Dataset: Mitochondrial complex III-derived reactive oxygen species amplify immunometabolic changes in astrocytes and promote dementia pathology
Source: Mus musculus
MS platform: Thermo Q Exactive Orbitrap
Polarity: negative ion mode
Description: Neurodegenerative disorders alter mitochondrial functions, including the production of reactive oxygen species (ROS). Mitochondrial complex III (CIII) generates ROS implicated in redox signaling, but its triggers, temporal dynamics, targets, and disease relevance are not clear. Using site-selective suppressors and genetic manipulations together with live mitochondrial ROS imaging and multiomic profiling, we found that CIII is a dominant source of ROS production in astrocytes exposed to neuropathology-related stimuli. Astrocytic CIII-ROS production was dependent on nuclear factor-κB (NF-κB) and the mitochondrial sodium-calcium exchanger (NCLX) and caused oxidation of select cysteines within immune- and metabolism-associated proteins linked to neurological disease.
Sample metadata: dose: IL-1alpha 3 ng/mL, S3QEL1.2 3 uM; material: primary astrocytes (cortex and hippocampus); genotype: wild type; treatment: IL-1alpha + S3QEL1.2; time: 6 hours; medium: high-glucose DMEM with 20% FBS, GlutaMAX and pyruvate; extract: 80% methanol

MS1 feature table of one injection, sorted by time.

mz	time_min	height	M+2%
159.894	15.66	2.8e4	-
460.998	15.66	2.7e4	-
159.965	15.66	2.6e4	-
162.031	15.66	2.5e4	-
240.871	15.68	1.1e5	-
234.872	15.68	5.8e4	-
191.027	15.68	4.8e4	-
137.987	15.68	3.1e4	-
160.893	15.68	3.0e4	-
238.870	15.70	8.4e4	-
237.871	15.70	6.9e4	-
121.041	15.70	3.1e4	-
476.820	15.70	2.4e4	-
146.046	15.72	1.5e5	-
622.991	15.72	4.7e4	-
242.873	15.72	4.3e4	-
162.041	15.72	3.4e4	-
601.009	15.74	1.8e5	-
402.995	15.74	1.3e5	-
698.987	15.74	8.8e4	-
175.025	15.74	8.1e4	-
156.001	15.74	7.5e4	-
156.895	15.74	2.7e4	-
436.840	15.74	2.7e4	-
289.010	15.76	2.4e5	-
191.016	15.76	1.1e5	-
347.060	15.76	1.1e5	-
237.124	15.76	1.0e5	-
158.910	15.76	4.6e4	-
720.969	15.76	3.9e4	-
369.113	15.76	3.6e4	-
134.943	15.76	3.2e4	-
458.947	15.76	3.1e4	-
438.082	15.76	3.1e4	-
320.063	15.76	2.7e4	-
128.040	15.76	2.6e4	-
185.090	15.78	7.9e4	-
281.031	15.78	4.2e4	-
411.150	15.78	2.8e4	-
115.921	15.78	2.5e4	-
